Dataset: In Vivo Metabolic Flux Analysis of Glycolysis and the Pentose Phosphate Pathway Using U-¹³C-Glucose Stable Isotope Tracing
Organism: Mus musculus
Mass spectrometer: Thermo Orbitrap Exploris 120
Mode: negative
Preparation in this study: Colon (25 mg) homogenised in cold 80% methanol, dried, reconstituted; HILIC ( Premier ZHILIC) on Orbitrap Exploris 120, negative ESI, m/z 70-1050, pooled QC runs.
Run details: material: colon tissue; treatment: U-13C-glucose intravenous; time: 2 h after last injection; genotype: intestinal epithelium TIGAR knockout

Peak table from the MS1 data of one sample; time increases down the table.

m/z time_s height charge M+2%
118.9269 498 4.1e5 - -
112.0517 498 7.6e5 - -
136.8920 499 7.7e5 - -
134.0472 499 2.4e5 - -
201.0255 499 4.9e5 - -
135.8948 499 3.4e5 1 -
136.8917 500 8.4e5 - -
168.9893 500 8.5e5 - -
118.9269 501 4.1e5 - -
99.9257 502 3.5e5 - -
136.8917 502 8.6e5 - -
168.9894 503 9.0e5 - -
168.9894 504 8.1e5 - -
89.0244 504 4.1e5 - -
233.8671 505 5.1e5 - -
98.9490 505 2.7e5 - -
201.0255 506 4.3e5 - -
168.9893 506 8.8e5 - -
201.0254 507 3.9e5 - -
117.9287 507 1.6e6 - -
89.0244 507 4.0e5 - -
288.8988 507 2.5e5 - -
159.9392 508 2.4e5 1 -
114.9341 508 8.0e5 - -
201.0255 508 3.9e5 - -
98.9490 508 3.0e5 - -
229.9298 508 5.1e5 - -
136.8917 509 8.9e5 - -
89.0244 509 3.8e5 - -
159.9392 509 2.5e5 - -
117.9287 509 1.6e6 - -
118.9269 509 4.4e5 - -
168.9896 509 8.9e5 - -
211.9193 510 2.9e5 - -
159.9392 511 2.6e5 - -
136.8917 511 9.1e5 - -
201.0255 512 3.2e5 - -
136.8917 512 9.9e5 - -
118.9269 513 4.2e5 - -
135.8948 513 3.9e5 - -
112.0517 514 8.2e5 - -
89.0244 514 3.5e5 - -
118.9269 514 4.2e5 - -
117.9287 515 1.6e6 - -
168.9894 515 9.4e5 - -
99.9257 515 3.2e5 - -
271.9404 515 4.4e5 - -
201.0255 515 3.2e5 - -
98.9490 516 3.5e5 - -
232.8694 516 2.6e5 1 -
89.0244 516 3.4e5 - -
112.0517 517 7.9e5 - -
168.9894 518 9.8e5 - -
236.9712 518 9.5e5 - -
141.0169 519 3.6e5 - -
136.8917 519 1.0e6 - -
99.9257 519 3.3e5 - -
161.9136 519 2.5e5 - -
333.7924 520 3.2e5 - -
236.9712 520 8.9e5 - -
99.9257 521 3.3e5 - -
135.8948 521 3.8e5 - -
89.0244 521 3.4e5 - -
292.8367 522 3.6e5 - -
168.9893 522 1.0e6 - -
112.0517 522 8.0e5 - -
118.9269 522 4.5e5 - -
141.0169 522 3.3e5 - -
332.7947 522 2.6e5 - -
114.9341 523 7.4e5 - -
135.8948 523 3.6e5 - -
117.9287 524 1.7e6 - -
136.8917 524 9.6e5 - -
199.8510 524 6.4e5 - -
135.8948 524 3.1e5 - -
118.9269 525 4.1e5 - -
168.9894 526 1.2e6 - -
135.8948 527 3.3e5 - -
161.9136 527 3.1e5 - -
316.8901 527 2.8e5 - -
118.9269 528 4.2e5 - -
98.9490 528 3.7e5 - -
141.0169 528 3.4e5 - -
161.9136 528 2.5e5 - -
199.8510 528 6.6e5 - -
159.9392 528 2.6e5 - -
112.0517 530 7.8e5 - -
199.8510 530 7.2e5 - -
159.9392 531 2.5e5 - -
295.8311 531 8.8e5 - -
114.9493 531 3.1e5 - -
89.0244 531 3.0e5 - -
118.9269 531 4.2e5 - -
276.8205 531 3.3e5 - -
135.8948 532 3.8e5 - -
234.8199 533 1.1e6 - -
168.9893 533 1.3e6 - -
117.9287 533 1.8e6 - -
118.9269 533 4.4e5 - -
136.8917 534 9.5e5 - -
135.8948 534 3.4e5 - -
154.9474 534 2.7e5 - -
199.8510 535 7.6e5 - -
118.9269 535 4.5e5 - -
141.0169 535 3.0e5 - -
159.9392 537 2.8e5 - -
117.9287 538 1.7e6 - -
136.8917 538 9.6e5 - -
199.8510 538 8.1e5 - -
118.9269 538 4.3e5 - -
135.8948 538 3.5e5 - -
161.9136 538 3.0e5 - -
160.9362 538 2.8e5 - -
98.9490 539 3.1e5 - -
114.9341 540 7.7e5 - -
135.8948 540 3.2e5 - -
112.0517 541 7.6e5 - -
338.7608 541 3.5e5 - -
161.9136 541 2.8e5 - -
199.8510 541 8.2e5 - -
99.9257 541 3.6e5 - -
118.9269 544 4.5e5 - -
136.8917 544 8.9e5 - -
236.8169 544 4.8e5 - -
416.7042 544 4.1e5 - -
159.9392 544 2.9e5 - -
161.9136 544 3.4e5 - -
157.1234 544 2.7e5 - -
168.9893 545 1.4e6 - -
135.8948 546 3.5e5 - -
399.7014 546 3.9e5 - -
317.7792 546 9.2e5 1 -
141.0169 546 2.9e5 - -
118.9269 547 4.4e5 - -
136.8917 547 8.2e5 - -
99.9257 547 3.7e5 - -
199.8510 547 8.1e5 - -
118.9269 547 5.0e5 - -
309.7479 547 2.5e5 - -
316.7790 548 2.5e6 - -
234.8199 548 1.4e6 - -
235.8200 548 3.5e5 - -
159.9392 548 3.1e5 - -
98.9490 548 3.0e5 - -
114.9341 548 8.4e5 - -
299.7763 548 2.9e5 - -
318.7778 548 2.8e5 - -
314.7846 549 4.5e5 - -
136.8917 550 8.8e5 - -
157.1234 550 2.8e5 - -
194.9058 550 1.3e6 - -
136.8917 551 8.3e5 - -
256.2363 551 4.1e5 - -
168.9894 551 1.3e6 - -
73.0295 551 2.5e5 - -
159.9392 551 3.3e5 - -
136.8917 552 8.4e5 - -
238.8357 553 2.9e5 - -
168.9894 553 1.3e6 - -
199.8510 553 8.0e5 - -
117.9287 554 1.9e6 - -
135.8948 555 3.1e5 - -
157.1234 556 2.6e5 - -
234.8199 557 1.3e6 - -
281.2486 557 8.2e5 - -
118.9269 557 4.5e5 - -
154.9474 558 2.9e5 - -
118.9269 558 4.5e5 - -
99.9257 559 3.8e5 - -
235.9736 560 1.8e6 - -
118.9269 560 4.7e5 - -
337.3113 560 3.0e5 - -
168.9893 561 1.3e6 - -
99.9257 562 3.6e5 - -
135.8948 562 3.2e5 - -
194.9058 563 1.3e6 - -
168.9893 563 1.2e6 - -
118.9269 563 4.5e5 - -
159.9392 564 3.6e5 - -
99.9257 564 3.6e5 - -
384.9715 564 1.0e6 - -
238.9128 565 3.5e5 - -
157.1234 565 2.9e5 - -
168.9895 566 1.3e6 - -
236.9712 566 7.3e5 - -
168.9894 567 1.3e6 - -
114.9341 567 8.5e5 - -
118.9269 567 4.6e5 - -
160.9355 567 4.2e5 - -
396.2180 567 2.6e5 - -
235.9736 567 1.8e6 1 -
199.8510 567 7.7e5 - -
161.9136 567 3.7e5 - -
234.8199 567 1.2e6 - -
209.8227 568 2.5e5 - -
135.8948 568 3.3e5 - -
141.0169 568 2.7e5 - -
118.9269 569 4.3e5 - -
117.9287 569 1.7e6 - -
159.9392 570 3.1e5 - -
